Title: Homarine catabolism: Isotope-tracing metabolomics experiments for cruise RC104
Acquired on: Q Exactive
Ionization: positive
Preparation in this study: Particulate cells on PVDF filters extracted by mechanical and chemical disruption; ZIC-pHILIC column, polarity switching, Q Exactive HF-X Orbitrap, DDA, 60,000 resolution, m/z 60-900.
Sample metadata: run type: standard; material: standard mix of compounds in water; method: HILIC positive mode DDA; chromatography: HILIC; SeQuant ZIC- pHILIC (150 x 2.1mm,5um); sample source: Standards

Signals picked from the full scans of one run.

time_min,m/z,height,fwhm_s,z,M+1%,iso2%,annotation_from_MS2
3.52,140.168,4.0e4,19,-,-,-,
3.62,194.085,8.7e4,7,-,-,-,
3.65,163.133,1.4e5,44,-,-,-,
3.65,254.113,6.3e4,41,-,-,-,
3.75,166.123,2.0e7,51,-,-,-,C10H16NO+
3.75,253.107,2.6e5,38,-,-,-,
3.75,119.035,6.8e4,33,-,-,-,
3.75,84.058,4.1e4,90,-,-,-,
3.77,165.115,2.2e5,48,-,-,-,
3.77,163.133,1.3e5,21,-,-,-,
3.80,252.109,1.5e7,39,1,11,-,Deoxyadenosine; C10H13N5O3 [M+H]+
3.80,87.045,2.8e5,14,-,-,-,
3.80,166.235,4.4e4,17,-,-,-,
3.82,136.062,4.9e6,39,-,-,-,C5H6N5+
3.82,211.108,3.4e5,50,1,11,-,
3.82,201.088,8.4e4,30,-,-,-,
3.82,256.093,4.7e4,43,-,-,-,
3.84,167.126,2.2e6,51,1,5,-,
3.84,122.068,2.4e5,50,-,-,-,
3.84,137.059,8.1e4,39,-,-,-,
3.88,87.045,3.1e5,25,-,-,-,
3.88,137.065,2.6e5,38,-,-,-,
3.88,103.055,2.5e5,40,1,10,34,
3.88,236.149,1.5e5,33,1,12,-,
3.88,167.120,7.0e4,50,-,-,-,
3.88,95.024,6.2e4,296,-,-,-,
3.88,93.070,5.1e4,51,-,-,-,
3.88,191.091,4.9e4,29,-,-,-,
3.88,168.127,4.7e4,42,1,16,-,
3.90,121.065,2.9e6,51,-,-,-,C8H9O+
3.90,213.073,1.9e5,26,-,-,-,
3.90,91.055,1.8e5,29,1,10,-,
3.90,274.091,6.3e4,33,-,-,-,
3.90,144.081,5.9e4,51,-,-,-,
3.90,234.158,4.6e4,15,-,-,-,
3.94,105.055,5.4e4,13,-,-,-,
3.97,241.155,4.8e4,286,-,-,-,
3.97,235.055,4.3e4,29,-,-,-,
4.59,137.046,5.0e5,24,1,5,-,
4.71,154.086,5.4e4,41,-,-,-,
4.73,172.097,7.3e4,45,1,11,-,
4.87,233.152,8.2e4,41,-,-,-,
4.89,194.085,1.1e5,100,-,-,-,
4.92,144.927,6.1e4,133,-,-,-,
4.94,137.059,3.6e5,7,-,-,-,
4.96,232.154,2.5e7,41,1,12,1,C11H22NO4+
4.96,144.102,5.0e4,30,-,-,-,
4.96,233.071,3.8e4,14,-,-,-,
4.98,85.029,1.5e5,51,1,9,-,
4.98,173.081,7.8e4,37,-,-,-,
5.01,62.982,5.8e4,149,-,-,-,
5.05,137.059,7.1e5,7,-,-,-,
5.05,135.652,6.3e4,5,-,-,-,
5.05,136.472,5.7e4,22,-,-,-,
5.05,231.242,3.8e4,26,-,-,-,
5.05,135.979,3.7e4,8,-,-,-,
5.07,160.062,6.8e4,28,-,-,-,
5.12,137.059,8.4e5,17,1,7,-,
5.12,349.144,4.7e4,23,-,-,-,
5.12,220.133,4.1e4,196,-,-,-,C13H18NO2+
5.12,347.149,3.9e4,23,-,-,-,
5.14,136.062,4.6e7,28,1,6,-,C5H6N5+
5.14,128.954,2.1e5,133,-,-,-,
5.14,60.064,4.8e4,43,-,-,-,
5.16,158.044,4.2e4,23,-,-,-,
5.18,136.091,3.9e4,13,-,-,-,
5.21,138.068,5.5e4,15,-,-,-,
5.23,136.032,4.1e4,11,-,-,-,
5.25,119.035,2.2e5,31,-,-,-,
5.25,136.145,1.6e5,9,-,-,-,
5.28,163.133,1.2e5,80,-,-,-,
5.28,216.085,9.1e4,164,-,-,-,
5.28,114.130,6.9e4,11,-,-,-,
5.30,135.978,1.3e5,9,-,-,-,
5.30,136.146,5.6e4,16,-,-,-,
5.32,114.002,6.9e4,11,-,-,-,
5.34,249.121,3.6e5,27,1,11,-,
5.34,114.091,1.2e5,13,-,-,-,
5.34,318.166,4.9e4,33,1,20,-,C13H24N3O6+
5.37,136.473,4.1e4,13,-,-,-,
5.45,115.063,3.9e5,12,-,-,-,
5.45,249.107,5.6e4,19,-,-,-,
5.47,114.002,1.3e5,6,-,-,-,
5.47,135.978,5.5e4,6,-,-,-,
5.47,152.022,4.8e4,34,-,-,-,
5.50,113.752,5.7e4,26,-,-,-,
5.50,114.382,5.3e4,18,-,-,-,
5.52,114.066,3.8e7,30,1,5,-,
5.55,227.125,1.7e6,22,1,8,1,
5.55,136.048,5.1e5,30,1,5,-,
5.55,115.063,4.4e5,18,1,4,-,
5.55,81.045,7.6e4,337,1,9,-,
5.55,158.030,5.2e4,27,-,-,-,
5.57,172.119,6.3e4,45,-,-,-,
5.57,172.884,5.3e4,29,-,-,-,
5.59,228.122,4.3e4,17,-,-,-,
5.62,114.131,8.0e4,6,-,-,-,
5.62,115.072,4.7e4,26,-,-,-,
5.64,114.382,5.2e4,14,-,-,-,
5.66,114.130,8.8e4,14,-,-,-,
